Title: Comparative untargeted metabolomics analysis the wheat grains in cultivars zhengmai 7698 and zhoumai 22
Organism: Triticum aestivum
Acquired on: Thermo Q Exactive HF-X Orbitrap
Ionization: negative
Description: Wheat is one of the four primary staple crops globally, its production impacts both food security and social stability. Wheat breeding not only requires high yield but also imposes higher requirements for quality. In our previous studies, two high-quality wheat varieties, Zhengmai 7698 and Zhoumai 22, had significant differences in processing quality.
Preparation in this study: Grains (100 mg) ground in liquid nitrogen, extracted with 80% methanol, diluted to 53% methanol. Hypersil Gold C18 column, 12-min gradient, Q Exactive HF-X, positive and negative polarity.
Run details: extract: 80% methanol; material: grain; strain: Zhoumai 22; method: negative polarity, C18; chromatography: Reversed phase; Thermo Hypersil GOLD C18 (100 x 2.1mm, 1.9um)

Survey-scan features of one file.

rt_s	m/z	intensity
655	763.454	1.5e6
655	825.579	1.4e6
656	449.364	6.6e6
656	730.504	1.9e6
657	397.311	2.9e6
657	238.932	2.2e6
657	589.902	4.1e6
657	459.421	2.3e6
657	485.229	2.2e6
657	426.923	1.6e6
658	743.488	9.4e6
658	698.631	2.0e6
658	622.892	1.3e6
659	874.484	6.2e6
659	696.652	3.0e6
659	1010.459	2.8e6
659	1146.433	1.6e6
660	942.471	3.9e6
660	840.658	3.2e6
660	1078.446	1.8e6
661	819.503	5.0e6
661	165.055	3.2e6
662	841.661	2.0e6
663	961.611	5.4e6
663	489.278	4.4e6
663	510.882	3.2e6
663	915.606	2.9e6
663	442.894	2.7e6
663	295.264	1.7e6
663	347.296	8.5e6
663	758.867	2.7e6
663	646.857	2.2e6
663	283.111	1.9e6
663	894.842	1.7e6
663	714.845	1.7e6
663	393.301	1.5e6
663	1132.798	1.4e6
663	1029.599	1.3e6
663	1001.608	1.3e6
665	955.601	1.7e6
666	239.060	4.6e6
666	224.027	1.7e6
667	712.537	7.4e6
667	758.543	2.8e6
667	225.025	1.4e6
667	876.494	1.4e6
667	671.467	6.2e6
667	808.508	3.6e6
667	1011.462	1.3e6
668	993.494	1.5e6
668	925.507	4.6e6
669	281.285	1.4e6
669	511.304	1.3e6
670	395.278	5.2e6
670	383.353	3.1e6
670	937.591	2.0e6
671	983.595	3.7e6
671	693.495	2.1e6
672	419.317	2.3e6
673	158.978	6.8e6
674	895.152	2.0e6
674	963.139	1.5e6
674	555.214	8.0e6
674	487.227	7.6e6
674	419.239	6.6e6
674	623.202	5.4e6
674	691.190	4.5e6
674	759.177	4.1e6
674	827.165	3.3e6
674	589.427	2.2e6
674	383.190	1.6e6
675	413.222	2.2e6
675	397.245	1.7e6
676	682.636	9.6e6
676	645.415	1.6e6
676	711.498	1.5e6
677	417.338	8.4e6
677	728.642	2.1e6
677	212.999	1.4e6
678	437.268	2.6e6
678	430.928	3.0e6
678	397.332	1.4e6
679	695.509	6.6e6
679	116.920	5.2e6
679	353.306	3.8e6
679	117.918	1.3e6
680	634.891	1.9e6
680	362.941	7.6e6
680	748.522	4.1e6
681	339.327	1.3e6
681	294.953	5.9e6
681	566.904	2.3e6
681	709.482	2.0e6
681	854.831	1.8e6
681	133.923	1.3e6
682	226.966	6.1e6
683	498.916	2.2e6
683	747.517	9.6e6
683	718.857	4.9e6
683	117.928	3.1e6
683	693.451	1.8e6
683	754.504	1.5e6
683	114.933	1.4e6
683	742.584	1.3e6
684	650.869	7.2e6
684	786.844	3.1e6
684	769.504	1.6e6
684	144.998	2.2e6
684	113.925	2.2e6
684	839.553	1.4e6
684	628.874	1.3e6
685	309.280	7.9e6
685	159.978	2.1e6
685	377.268	1.8e6
686	443.354	1.6e6
686	439.238	1.5e6
687	848.814	1.8e6
687	694.636	1.4e6
687	987.627	1.4e6
688	560.886	2.0e6
688	578.516	1.6e6
689	712.839	6.3e6
689	780.827	3.2e6
689	492.899	2.7e6
689	712.647	2.0e6
689	666.641	2.0e6
689	174.915	1.4e6
689	910.785	1.3e6
689	644.852	9.6e6
689	842.797	2.3e6
689	637.590	1.3e6
690	599.321	4.5e6
691	803.565	6.7e6
691	424.912	3.4e6
691	736.494	6.5e6
691	622.857	1.9e6
693	774.810	5.1e6
694	742.535	3.9e6
694	904.768	2.0e6
694	612.835	1.4e6
694	577.868	1.9e6
694	174.835	1.4e6
695	737.808	1.4e6
696	304.906	3.6e6
696	554.870	3.2e6
696	175.000	1.8e6
696	743.543	1.5e6
697	768.793	8.3e6
697	836.780	4.4e6
697	855.504	1.9e6
697	304.931	1.5e6
697	703.814	1.5e6
697	174.935	1.5e6
697	684.828	1.5e6
698	702.807	1.4e6
698	511.304	8.6e6
698	174.914	2.6e6
698	174.944	2.4e6
698	444.882	1.9e6
698	966.738	1.7e6
698	635.827	1.5e6
698	640.837	1.3e6
699	750.530	1.6e6
700	760.559	5.6e6
700	144.923	2.3e6
700	769.796	1.4e6
700	173.926	5.0e6
700	486.882	3.4e6
700	616.840	1.8e6
700	669.820	1.6e6
701	304.906	4.2e6
701	574.839	2.0e6
702	634.821	1.5e6
703	174.946	4.0e6
703	304.894	2.1e6
703	830.763	4.2e6
703	438.865	3.5e6
703	476.860	2.0e6
703	572.851	1.7e6
703	408.873	1.6e6
703	548.853	1.4e6
704	762.775	4.5e6
704	694.787	2.9e6
704	898.751	2.8e6
704	875.461	1.8e6
704	174.835	1.5e6
704	744.556	3.8e6
704	506.851	2.5e6
705	865.509	1.4e6
705	892.733	1.4e6
706	856.608	1.4e6
706	648.791	4.0e6
706	606.818	1.8e6
706	674.805	1.5e6
707	580.803	1.7e6
707	174.969	1.7e6
707	852.754	1.5e6
708	174.963	3.1e6
711	500.849	2.5e6
711	506.869	2.0e6
